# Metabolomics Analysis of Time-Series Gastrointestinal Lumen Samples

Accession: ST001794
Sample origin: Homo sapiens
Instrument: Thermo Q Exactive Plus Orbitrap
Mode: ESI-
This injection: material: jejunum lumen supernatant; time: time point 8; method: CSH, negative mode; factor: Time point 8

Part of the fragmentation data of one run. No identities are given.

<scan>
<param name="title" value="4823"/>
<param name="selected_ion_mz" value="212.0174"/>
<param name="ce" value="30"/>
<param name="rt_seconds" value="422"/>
<mz_array>212.015 156.011 148.112 146.096 141.000 136.042 134.026 92.049</mz_array>
<intensity_array>46 241 1000 484 307 220 54 288</intensity_array>
</scan>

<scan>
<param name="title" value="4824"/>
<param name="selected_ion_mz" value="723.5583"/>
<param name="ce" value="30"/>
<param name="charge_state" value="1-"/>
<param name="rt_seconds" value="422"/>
<mz_array>688.522 505.514 424.436 399.290 299.036 282.251 281.276 281.248 187.140 117.035</mz_array>
<intensity_array>14 14 12 23 13 71 12 1000 12 91</intensity_array>
</scan>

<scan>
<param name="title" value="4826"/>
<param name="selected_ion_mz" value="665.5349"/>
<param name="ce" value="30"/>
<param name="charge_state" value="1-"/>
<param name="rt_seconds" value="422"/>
<mz_array>432.450 304.221 282.701 107.654 88.723 71.131</mz_array>
<intensity_array>726 1000 581 560 542 562</intensity_array>
</scan>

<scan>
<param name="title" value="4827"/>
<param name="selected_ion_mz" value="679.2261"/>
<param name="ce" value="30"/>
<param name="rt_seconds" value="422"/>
<mz_array>528.509 472.306 201.228 85.903</mz_array>
<intensity_array>750 629 1000 575</intensity_array>
</scan>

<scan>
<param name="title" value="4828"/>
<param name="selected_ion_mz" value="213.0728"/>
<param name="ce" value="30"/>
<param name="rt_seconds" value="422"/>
<mz_array>157.015 156.011 149.115 148.112 147.100 142.003 141.000 137.046 136.042 93.052 92.049</mz_array>
<intensity_array>153 108 1000 85 479 190 190 108 128 177 146</intensity_array>
</scan>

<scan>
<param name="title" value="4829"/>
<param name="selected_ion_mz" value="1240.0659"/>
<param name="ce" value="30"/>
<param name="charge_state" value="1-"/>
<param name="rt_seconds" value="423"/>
<mz_array>282.251 281.248</mz_array>
<intensity_array>303 1000</intensity_array>
</scan>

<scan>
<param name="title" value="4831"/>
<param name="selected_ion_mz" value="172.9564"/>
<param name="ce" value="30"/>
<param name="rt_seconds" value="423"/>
<mz_array>172.956 154.977 154.946 76.968</mz_array>
<intensity_array>195 13 1000 21</intensity_array>
</scan>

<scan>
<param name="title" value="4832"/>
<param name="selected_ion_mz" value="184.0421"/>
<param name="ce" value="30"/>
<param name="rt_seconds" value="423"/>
<mz_array>184.042 182.027 166.032 94.979 76.968</mz_array>
<intensity_array>1000 24 116 49 69</intensity_array>
</scan>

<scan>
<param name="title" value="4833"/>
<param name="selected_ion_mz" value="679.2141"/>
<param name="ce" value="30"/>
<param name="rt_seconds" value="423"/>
<mz_array>304.202 292.257 154.202 149.950</mz_array>
<intensity_array>975 1000 919 832</intensity_array>
</scan>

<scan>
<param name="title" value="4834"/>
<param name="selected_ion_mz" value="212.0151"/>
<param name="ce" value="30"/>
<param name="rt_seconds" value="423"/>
<mz_array>156.011 148.112 146.096 141.000 136.042 134.027 92.049</mz_array>
<intensity_array>189 1000 453 315 212 59 278</intensity_array>
</scan>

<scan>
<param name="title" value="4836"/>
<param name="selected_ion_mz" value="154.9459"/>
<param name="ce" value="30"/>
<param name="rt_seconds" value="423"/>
<mz_array>154.946 152.108 84.165 72.991 70.563</mz_array>
<intensity_array>1000 14 12 16 11</intensity_array>
</scan>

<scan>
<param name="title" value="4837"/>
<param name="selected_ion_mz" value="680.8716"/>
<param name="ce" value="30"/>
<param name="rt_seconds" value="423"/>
<mz_array>502.049 380.756 304.207 111.110</mz_array>
<intensity_array>432 439 1000 427</intensity_array>
</scan>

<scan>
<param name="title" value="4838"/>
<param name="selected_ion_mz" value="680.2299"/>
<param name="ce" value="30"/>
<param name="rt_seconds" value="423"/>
<mz_array>665.203 657.832 652.574 537.095 459.129 304.222</mz_array>
<intensity_array>525 470 458 477 438 1000</intensity_array>
</scan>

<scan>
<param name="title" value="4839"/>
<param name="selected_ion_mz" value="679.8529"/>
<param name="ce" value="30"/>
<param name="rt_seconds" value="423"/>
<mz_array>312.065 203.110 203.089 80.079</mz_array>
<intensity_array>893 1000 995 917</intensity_array>
</scan>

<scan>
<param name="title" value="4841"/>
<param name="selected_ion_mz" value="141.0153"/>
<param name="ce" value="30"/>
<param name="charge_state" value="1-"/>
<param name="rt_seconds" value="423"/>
<mz_array>92.210 88.415 85.576</mz_array>
<intensity_array>1000 918 944</intensity_array>
</scan>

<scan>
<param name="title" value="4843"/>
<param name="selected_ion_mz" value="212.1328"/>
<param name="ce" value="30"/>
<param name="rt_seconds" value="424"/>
<mz_array>156.010 148.112 146.096 141.000 136.042 134.026 92.049</mz_array>
<intensity_array>244 1000 487 362 263 60 346</intensity_array>
</scan>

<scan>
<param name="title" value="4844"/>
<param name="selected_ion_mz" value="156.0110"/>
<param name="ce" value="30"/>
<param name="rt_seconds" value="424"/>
<mz_array>156.011 92.049 79.980 78.972</mz_array>
<intensity_array>1000 486 16 32</intensity_array>
</scan>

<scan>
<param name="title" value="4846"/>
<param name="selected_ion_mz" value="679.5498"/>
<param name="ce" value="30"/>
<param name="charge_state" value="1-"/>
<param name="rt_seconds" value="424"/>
<mz_array>526.395 463.691 287.963 239.852 125.017 106.129</mz_array>
<intensity_array>869 997 892 982 929 1000</intensity_array>
</scan>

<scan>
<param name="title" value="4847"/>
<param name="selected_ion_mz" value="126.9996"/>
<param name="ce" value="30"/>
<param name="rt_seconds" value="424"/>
<mz_array>123.591 102.681 96.932 80.109</mz_array>
<intensity_array>872 917 1000 853</intensity_array>
</scan>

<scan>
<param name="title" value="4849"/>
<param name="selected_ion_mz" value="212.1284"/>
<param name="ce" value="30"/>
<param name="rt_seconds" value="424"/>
<mz_array>156.011 148.112 146.096 141.000 136.042 134.026 92.049</mz_array>
<intensity_array>204 1000 496 350 276 56 340</intensity_array>
</scan>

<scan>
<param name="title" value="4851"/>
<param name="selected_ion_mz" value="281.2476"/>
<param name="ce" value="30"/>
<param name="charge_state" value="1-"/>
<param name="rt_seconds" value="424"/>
<mz_array>281.248 70.310</mz_array>
<intensity_array>1000 11</intensity_array>
</scan>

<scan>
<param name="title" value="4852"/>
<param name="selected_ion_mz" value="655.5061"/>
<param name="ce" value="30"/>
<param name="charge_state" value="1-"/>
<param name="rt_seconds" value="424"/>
<mz_array>562.661 304.195 293.257 221.130 127.154</mz_array>
<intensity_array>762 1000 727 701 696</intensity_array>
</scan>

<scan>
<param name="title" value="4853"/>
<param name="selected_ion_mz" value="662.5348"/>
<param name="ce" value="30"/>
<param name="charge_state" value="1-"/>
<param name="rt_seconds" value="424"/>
<mz_array>304.221 143.531</mz_array>
<intensity_array>1000 508</intensity_array>
</scan>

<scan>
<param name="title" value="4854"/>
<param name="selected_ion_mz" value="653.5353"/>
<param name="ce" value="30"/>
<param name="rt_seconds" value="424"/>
<mz_array>593.571 545.553 411.097 365.361 321.318 203.087 192.168 126.906 99.854</mz_array>
<intensity_array>1000 142 109 193 106 118 105 104 97</intensity_array>
</scan>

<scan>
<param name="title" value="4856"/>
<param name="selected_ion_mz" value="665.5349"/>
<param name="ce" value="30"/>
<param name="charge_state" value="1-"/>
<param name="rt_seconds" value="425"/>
<mz_array>423.033 304.203 197.338 117.201 84.007</mz_array>
<intensity_array>589 1000 695 542 514</intensity_array>
</scan>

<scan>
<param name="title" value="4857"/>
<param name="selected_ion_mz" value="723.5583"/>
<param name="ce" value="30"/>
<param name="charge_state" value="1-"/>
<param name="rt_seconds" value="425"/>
<mz_array>282.252 281.248 158.996 117.035 113.951 102.074</mz_array>
<intensity_array>26 1000 14 66 12 11</intensity_array>
</scan>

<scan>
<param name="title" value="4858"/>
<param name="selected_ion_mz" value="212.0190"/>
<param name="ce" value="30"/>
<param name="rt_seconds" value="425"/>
<mz_array>156.011 148.112 146.096 141.000 136.042 134.027 92.049</mz_array>
<intensity_array>225 1000 487 344 235 46 281</intensity_array>
</scan>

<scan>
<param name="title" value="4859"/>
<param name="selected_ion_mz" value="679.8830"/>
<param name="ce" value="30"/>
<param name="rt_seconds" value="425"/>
<mz_array>607.314 551.010 509.724 296.884 88.005</mz_array>
<intensity_array>975 828 922 1000 856</intensity_array>
</scan>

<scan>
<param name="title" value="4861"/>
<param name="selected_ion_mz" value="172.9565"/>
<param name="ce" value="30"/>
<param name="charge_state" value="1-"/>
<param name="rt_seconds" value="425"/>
<mz_array>172.956 154.946 127.111 76.968</mz_array>
<intensity_array>190 1000 13 19</intensity_array>
</scan>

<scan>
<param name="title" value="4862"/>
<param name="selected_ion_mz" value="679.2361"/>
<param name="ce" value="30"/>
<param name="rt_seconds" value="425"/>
<mz_array>192.968 150.043 133.926 119.912</mz_array>
<intensity_array>937 838 948 1000</intensity_array>
</scan>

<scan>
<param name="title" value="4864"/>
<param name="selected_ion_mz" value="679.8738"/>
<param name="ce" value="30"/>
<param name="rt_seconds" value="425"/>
<mz_array>248.244 203.086 168.800</mz_array>
<intensity_array>626 1000 676</intensity_array>
</scan>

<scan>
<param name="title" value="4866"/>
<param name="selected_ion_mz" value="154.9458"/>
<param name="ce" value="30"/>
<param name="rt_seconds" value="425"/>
<mz_array>154.946 73.177 72.992</mz_array>
<intensity_array>1000 14 21</intensity_array>
</scan>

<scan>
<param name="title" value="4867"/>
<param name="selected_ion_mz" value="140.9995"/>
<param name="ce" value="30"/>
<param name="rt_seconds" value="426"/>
<mz_array>126.973 90.120 72.898</mz_array>
<intensity_array>988 955 1000</intensity_array>
</scan>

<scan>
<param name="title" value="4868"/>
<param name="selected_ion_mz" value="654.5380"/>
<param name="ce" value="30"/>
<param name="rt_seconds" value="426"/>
<mz_array>594.577 304.200 123.878</mz_array>
<intensity_array>694 1000 472</intensity_array>
</scan>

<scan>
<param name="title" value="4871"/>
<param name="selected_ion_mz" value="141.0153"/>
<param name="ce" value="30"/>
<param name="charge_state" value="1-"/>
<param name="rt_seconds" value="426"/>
<mz_array>90.376 81.862</mz_array>
<intensity_array>899 1000</intensity_array>
</scan>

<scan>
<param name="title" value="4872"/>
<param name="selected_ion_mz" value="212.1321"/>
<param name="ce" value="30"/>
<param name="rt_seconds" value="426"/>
<mz_array>156.011 148.112 146.096 141.000 136.042 134.027 92.049</mz_array>
<intensity_array>255 1000 554 354 247 73 275</intensity_array>
</scan>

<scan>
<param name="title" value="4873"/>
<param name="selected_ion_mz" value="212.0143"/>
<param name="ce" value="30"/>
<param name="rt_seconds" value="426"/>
<mz_array>212.014 156.011 148.112 146.096 141.000 136.042 92.049</mz_array>
<intensity_array>60 208 1000 493 277 205 293</intensity_array>
</scan>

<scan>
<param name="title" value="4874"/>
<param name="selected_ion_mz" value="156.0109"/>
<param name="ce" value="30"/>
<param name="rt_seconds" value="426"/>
<mz_array>156.011 114.091 92.049 79.980 78.972</mz_array>
<intensity_array>1000 11 498 14 12</intensity_array>
</scan>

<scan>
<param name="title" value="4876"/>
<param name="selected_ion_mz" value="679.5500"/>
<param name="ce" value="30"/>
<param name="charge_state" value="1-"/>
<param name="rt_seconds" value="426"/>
<mz_array>667.448 278.887 113.054 110.911</mz_array>
<intensity_array>899 1000 907 942</intensity_array>
</scan>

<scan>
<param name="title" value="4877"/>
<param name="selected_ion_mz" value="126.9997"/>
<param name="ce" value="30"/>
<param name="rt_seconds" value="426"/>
<mz_array>83.921 79.377</mz_array>
<intensity_array>1000 850</intensity_array>
</scan>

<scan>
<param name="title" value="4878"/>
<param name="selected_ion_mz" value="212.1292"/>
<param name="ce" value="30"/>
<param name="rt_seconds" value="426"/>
<mz_array>196.870 156.011 148.112 146.096 141.000 136.042 92.049</mz_array>
<intensity_array>85 207 1000 444 309 253 308</intensity_array>
</scan>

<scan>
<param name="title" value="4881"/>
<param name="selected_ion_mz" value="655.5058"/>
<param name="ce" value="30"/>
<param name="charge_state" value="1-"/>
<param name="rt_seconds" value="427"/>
<mz_array>639.088 401.284 172.177 113.091 112.954</mz_array>
<intensity_array>905 1000 815 803 783</intensity_array>
</scan>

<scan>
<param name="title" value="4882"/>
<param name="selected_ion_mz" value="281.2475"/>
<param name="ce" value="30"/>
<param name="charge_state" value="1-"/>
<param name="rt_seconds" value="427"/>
<mz_array>281.248 70.310</mz_array>
<intensity_array>1000 11</intensity_array>
</scan>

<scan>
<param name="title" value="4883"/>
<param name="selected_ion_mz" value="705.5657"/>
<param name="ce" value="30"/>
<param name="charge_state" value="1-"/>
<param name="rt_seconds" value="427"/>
<mz_array>645.520 627.518 304.221 106.794 79.650</mz_array>
<intensity_array>1000 981 210 90 97</intensity_array>
</scan>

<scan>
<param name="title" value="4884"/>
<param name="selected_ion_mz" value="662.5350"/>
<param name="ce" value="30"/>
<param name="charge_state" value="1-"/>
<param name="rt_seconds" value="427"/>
<mz_array>203.100 140.885 127.938 119.042 79.932</mz_array>
<intensity_array>1000 690 786 679 744</intensity_array>
</scan>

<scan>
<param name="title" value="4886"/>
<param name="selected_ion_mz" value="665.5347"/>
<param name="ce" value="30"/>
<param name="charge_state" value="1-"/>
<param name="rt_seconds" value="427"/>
<mz_array>332.256 225.967 126.119 104.966</mz_array>
<intensity_array>987 1000 866 971</intensity_array>
</scan>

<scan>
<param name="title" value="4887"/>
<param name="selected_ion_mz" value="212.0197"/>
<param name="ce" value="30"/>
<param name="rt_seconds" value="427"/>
<mz_array>156.011 148.112 146.096 141.000 136.042 134.027 92.049</mz_array>
<intensity_array>225 1000 507 358 225 55 280</intensity_array>
</scan>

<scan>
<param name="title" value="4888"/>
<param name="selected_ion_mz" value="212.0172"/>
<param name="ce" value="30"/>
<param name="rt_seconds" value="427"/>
<mz_array>156.011 148.112 146.096 141.000 136.042 92.049</mz_array>
<intensity_array>238 1000 461 314 241 337</intensity_array>
</scan>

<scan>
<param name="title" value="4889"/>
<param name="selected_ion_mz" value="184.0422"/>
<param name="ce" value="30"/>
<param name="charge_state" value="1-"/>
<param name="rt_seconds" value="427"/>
<mz_array>184.042 182.026 166.031 133.001 127.942 94.979 76.969</mz_array>
<intensity_array>1000 14 102 10 11 47 62</intensity_array>
</scan>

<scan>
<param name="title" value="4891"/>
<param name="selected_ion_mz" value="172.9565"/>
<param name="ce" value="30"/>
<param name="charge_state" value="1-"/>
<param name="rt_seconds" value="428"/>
<mz_array>172.956 154.946 154.915 76.968</mz_array>
<intensity_array>202 1000 13 20</intensity_array>
</scan>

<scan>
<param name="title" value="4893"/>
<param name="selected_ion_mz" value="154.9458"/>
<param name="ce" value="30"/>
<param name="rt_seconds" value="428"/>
<mz_array>154.946 92.049 72.992</mz_array>
<intensity_array>1000 12 52</intensity_array>
</scan>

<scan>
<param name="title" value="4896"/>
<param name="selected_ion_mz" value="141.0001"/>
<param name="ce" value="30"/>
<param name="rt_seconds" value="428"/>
<mz_array>132.618 112.641 91.140</mz_array>
<intensity_array>1000 954 766</intensity_array>
</scan>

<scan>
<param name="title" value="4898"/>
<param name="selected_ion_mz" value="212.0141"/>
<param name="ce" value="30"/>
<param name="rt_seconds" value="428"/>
<mz_array>156.011 148.112 146.096 141.000 136.042 134.026 92.049</mz_array>
<intensity_array>236 1000 495 337 235 54 314</intensity_array>
</scan>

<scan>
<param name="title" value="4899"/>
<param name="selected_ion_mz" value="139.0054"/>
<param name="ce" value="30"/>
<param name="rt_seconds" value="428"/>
<mz_array>139.005 136.075 96.959</mz_array>
<intensity_array>302 32 1000</intensity_array>
</scan>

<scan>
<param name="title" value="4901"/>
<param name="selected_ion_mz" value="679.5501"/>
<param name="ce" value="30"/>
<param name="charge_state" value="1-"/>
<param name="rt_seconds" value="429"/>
<mz_array>354.946 177.024 80.012 71.011</mz_array>
<intensity_array>880 1000 818 806</intensity_array>
</scan>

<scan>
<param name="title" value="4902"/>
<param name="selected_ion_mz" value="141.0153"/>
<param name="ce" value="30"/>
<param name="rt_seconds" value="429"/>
<mz_array>136.860 132.837 113.289</mz_array>
<intensity_array>889 905 1000</intensity_array>
</scan>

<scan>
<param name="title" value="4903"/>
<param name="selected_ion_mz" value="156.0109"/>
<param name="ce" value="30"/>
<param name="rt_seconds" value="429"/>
<mz_array>156.011 92.049 79.980 78.972</mz_array>
<intensity_array>1000 456 36 27</intensity_array>
</scan>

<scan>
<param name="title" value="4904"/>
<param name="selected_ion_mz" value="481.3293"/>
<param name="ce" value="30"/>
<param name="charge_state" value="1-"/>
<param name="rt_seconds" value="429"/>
<mz_array>436.295 391.232 246.035 244.031 174.003</mz_array>
<intensity_array>875 993 766 1000 899</intensity_array>
</scan>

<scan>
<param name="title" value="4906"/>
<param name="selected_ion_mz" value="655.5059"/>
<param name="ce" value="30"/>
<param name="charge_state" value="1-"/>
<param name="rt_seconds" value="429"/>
<mz_array>625.070 524.118 373.864 304.204 196.870</mz_array>
<intensity_array>176 166 171 247 1000</intensity_array>
</scan>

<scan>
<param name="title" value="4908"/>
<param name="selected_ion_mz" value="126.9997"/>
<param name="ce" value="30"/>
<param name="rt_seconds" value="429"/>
<mz_array>98.654 74.896</mz_array>
<intensity_array>1000 898</intensity_array>
</scan>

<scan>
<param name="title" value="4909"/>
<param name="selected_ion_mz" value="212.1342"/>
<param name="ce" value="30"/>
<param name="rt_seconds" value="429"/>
<mz_array>156.011 148.112 146.096 141.000 136.042 134.026 92.049</mz_array>
<intensity_array>230 1000 455 314 250 54 312</intensity_array>
</scan>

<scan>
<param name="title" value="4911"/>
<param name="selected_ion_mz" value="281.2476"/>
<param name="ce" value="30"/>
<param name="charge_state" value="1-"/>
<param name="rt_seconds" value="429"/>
<mz_array>281.248 116.971</mz_array>
<intensity_array>1000 6</intensity_array>
</scan>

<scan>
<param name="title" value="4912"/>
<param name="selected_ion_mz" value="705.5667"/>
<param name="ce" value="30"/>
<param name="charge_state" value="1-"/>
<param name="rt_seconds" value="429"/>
<mz_array>678.140 645.529 627.520 598.318 201.259 84.053</mz_array>
<intensity_array>160 938 1000 147 287 152</intensity_array>
</scan>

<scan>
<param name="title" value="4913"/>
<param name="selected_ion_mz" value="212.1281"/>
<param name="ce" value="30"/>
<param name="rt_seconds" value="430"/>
<mz_array>156.011 148.112 146.096 141.000 136.042 134.027 92.049</mz_array>
<intensity_array>219 1000 456 322 227 49 304</intensity_array>
</scan>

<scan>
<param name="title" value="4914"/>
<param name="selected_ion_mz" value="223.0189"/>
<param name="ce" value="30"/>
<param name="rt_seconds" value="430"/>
<mz_array>203.096 178.884 158.880 141.015 116.076 99.005</mz_array>
<intensity_array>51 34 37 1000 32 40</intensity_array>
</scan>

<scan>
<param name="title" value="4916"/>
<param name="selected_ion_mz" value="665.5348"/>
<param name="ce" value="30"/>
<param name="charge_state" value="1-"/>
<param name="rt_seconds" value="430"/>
<mz_array>542.932 448.221 430.199 242.944 202.911 202.044 157.096</mz_array>
<intensity_array>707 753 750 752 1000 591 675</intensity_array>
</scan>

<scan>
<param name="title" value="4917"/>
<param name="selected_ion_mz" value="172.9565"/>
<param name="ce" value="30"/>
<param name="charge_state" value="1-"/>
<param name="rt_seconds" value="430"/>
<mz_array>172.956 154.976 154.946 76.968</mz_array>
<intensity_array>188 13 1000 21</intensity_array>
</scan>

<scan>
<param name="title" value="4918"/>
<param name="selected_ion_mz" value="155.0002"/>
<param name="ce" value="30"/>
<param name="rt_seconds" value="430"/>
<mz_array>78.370 72.991 70.210</mz_array>
<intensity_array>219 1000 234</intensity_array>
</scan>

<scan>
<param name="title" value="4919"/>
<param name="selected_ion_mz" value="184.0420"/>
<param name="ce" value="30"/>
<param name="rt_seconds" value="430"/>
<mz_array>184.042 166.031 94.979 76.968</mz_array>
<intensity_array>1000 98 29 59</intensity_array>
</scan>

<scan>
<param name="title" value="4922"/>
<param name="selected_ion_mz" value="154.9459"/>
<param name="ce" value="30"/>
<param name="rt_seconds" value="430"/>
<mz_array>154.946 72.991</mz_array>
<intensity_array>1000 29</intensity_array>
</scan>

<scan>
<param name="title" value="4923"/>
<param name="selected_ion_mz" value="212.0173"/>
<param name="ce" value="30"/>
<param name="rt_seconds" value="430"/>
<mz_array>156.011 148.112 146.096 141.000 136.042 134.026 92.049</mz_array>
<intensity_array>187 1000 458 314 221 46 309</intensity_array>
</scan>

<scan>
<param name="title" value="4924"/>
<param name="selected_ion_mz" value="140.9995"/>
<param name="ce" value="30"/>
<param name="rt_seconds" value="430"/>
<mz_array>117.060 109.509</mz_array>
<intensity_array>998 1000</intensity_array>
</scan>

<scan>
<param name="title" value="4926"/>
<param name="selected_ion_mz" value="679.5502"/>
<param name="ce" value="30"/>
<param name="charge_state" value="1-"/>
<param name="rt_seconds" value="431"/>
<mz_array>293.544 200.617 162.105 154.249 115.062 99.274 83.844 73.458</mz_array>
<intensity_array>755 1000 636 773 756 763 753 798</intensity_array>
</scan>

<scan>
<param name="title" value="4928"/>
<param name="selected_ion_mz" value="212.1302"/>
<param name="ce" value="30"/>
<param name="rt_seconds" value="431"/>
<mz_array>156.011 148.112 146.096 141.000 136.042 93.033 92.049</mz_array>
<intensity_array>213 1000 481 341 225 54 304</intensity_array>
</scan>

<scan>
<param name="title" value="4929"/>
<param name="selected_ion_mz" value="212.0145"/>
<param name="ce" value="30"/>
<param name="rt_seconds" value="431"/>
<mz_array>156.011 148.112 146.096 141.000 136.042 92.049</mz_array>
<intensity_array>210 1000 483 329 215 333</intensity_array>
</scan>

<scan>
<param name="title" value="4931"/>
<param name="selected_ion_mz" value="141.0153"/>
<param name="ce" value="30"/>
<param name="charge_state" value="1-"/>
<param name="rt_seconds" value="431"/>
<mz_array>122.363 110.633 81.560 74.582</mz_array>
<intensity_array>917 1000 777 820</intensity_array>
</scan>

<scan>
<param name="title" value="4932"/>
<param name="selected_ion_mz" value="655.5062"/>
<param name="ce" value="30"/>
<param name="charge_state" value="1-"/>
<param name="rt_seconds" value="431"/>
<mz_array>566.261 410.124 370.183 314.391 262.285 256.776 201.243</mz_array>
<intensity_array>794 738 748 831 717 788 1000</intensity_array>
</scan>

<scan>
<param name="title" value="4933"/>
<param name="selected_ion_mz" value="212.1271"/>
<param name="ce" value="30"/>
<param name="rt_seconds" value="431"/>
<mz_array>212.123 196.863 156.011 148.112 146.096 141.000 136.042 92.049</mz_array>
<intensity_array>72 74 235 1000 505 349 227 294</intensity_array>
</scan>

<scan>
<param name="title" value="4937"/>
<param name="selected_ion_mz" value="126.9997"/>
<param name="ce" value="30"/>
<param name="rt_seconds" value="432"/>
<mz_array>107.283</mz_array>
<intensity_array>1000</intensity_array>
</scan>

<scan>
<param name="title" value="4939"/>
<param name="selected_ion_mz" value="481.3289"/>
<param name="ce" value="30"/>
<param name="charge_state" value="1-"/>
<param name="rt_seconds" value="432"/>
<mz_array>389.782 218.854 172.282 150.865 120.452 100.594 98.314</mz_array>
<intensity_array>1000 932 997 835 762 881 793</intensity_array>
</scan>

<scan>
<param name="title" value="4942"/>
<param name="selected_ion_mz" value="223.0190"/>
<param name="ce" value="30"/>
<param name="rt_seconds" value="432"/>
<mz_array>168.878 141.052 141.015 109.110</mz_array>
<intensity_array>37 53 1000 33</intensity_array>
</scan>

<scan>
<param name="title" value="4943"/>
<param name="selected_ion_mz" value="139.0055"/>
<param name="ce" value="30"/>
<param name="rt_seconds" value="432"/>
<mz_array>139.005 96.958 70.350</mz_array>
<intensity_array>114 1000 52</intensity_array>
</scan>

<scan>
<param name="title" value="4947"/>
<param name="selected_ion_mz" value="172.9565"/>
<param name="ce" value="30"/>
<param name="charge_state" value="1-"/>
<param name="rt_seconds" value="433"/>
<mz_array>172.956 154.977 154.946 76.968</mz_array>
<intensity_array>196 13 1000 18</intensity_array>
</scan>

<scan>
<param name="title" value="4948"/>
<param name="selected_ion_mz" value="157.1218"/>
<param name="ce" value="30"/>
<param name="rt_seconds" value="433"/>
<mz_array>157.122 150.894 113.925 98.938 93.052 75.007</mz_array>
<intensity_array>1000 29 713 149 54 48</intensity_array>
</scan>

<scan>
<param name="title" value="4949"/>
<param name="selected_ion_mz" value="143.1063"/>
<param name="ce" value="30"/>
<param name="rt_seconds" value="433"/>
<mz_array>143.106 75.875 70.375</mz_array>
<intensity_array>1000 237 270</intensity_array>
</scan>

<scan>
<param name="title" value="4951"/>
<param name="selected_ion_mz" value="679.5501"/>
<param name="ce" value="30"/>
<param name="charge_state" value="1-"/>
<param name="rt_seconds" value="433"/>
<mz_array>433.982 200.911 121.524</mz_array>
<intensity_array>808 794 1000</intensity_array>
</scan>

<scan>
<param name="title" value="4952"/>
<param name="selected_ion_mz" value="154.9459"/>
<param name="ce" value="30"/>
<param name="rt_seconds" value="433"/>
<mz_array>154.946 149.922 115.035 72.991</mz_array>
<intensity_array>1000 12 13 55</intensity_array>
</scan>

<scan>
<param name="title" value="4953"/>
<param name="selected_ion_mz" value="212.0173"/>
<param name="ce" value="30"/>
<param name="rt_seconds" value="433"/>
<mz_array>156.011 148.112 146.096 141.000 136.042 134.027 92.049</mz_array>
<intensity_array>220 1000 474 340 219 58 313</intensity_array>
</scan>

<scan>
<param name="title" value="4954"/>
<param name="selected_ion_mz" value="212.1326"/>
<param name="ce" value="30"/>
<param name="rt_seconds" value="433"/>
<mz_array>156.011 148.112 146.096 141.000 136.042 92.049</mz_array>
<intensity_array>233 1000 487 363 230 294</intensity_array>
</scan>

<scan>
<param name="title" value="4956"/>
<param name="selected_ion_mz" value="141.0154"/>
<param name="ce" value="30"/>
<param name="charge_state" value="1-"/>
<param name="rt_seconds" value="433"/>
<mz_array>119.359 78.358 74.090</mz_array>
<intensity_array>1000 839 811</intensity_array>
</scan>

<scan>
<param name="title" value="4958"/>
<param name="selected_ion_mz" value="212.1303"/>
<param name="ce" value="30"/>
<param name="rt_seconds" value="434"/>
<mz_array>156.011 148.112 146.096 141.000 136.042 92.049</mz_array>
<intensity_array>241 1000 473 332 251 294</intensity_array>
</scan>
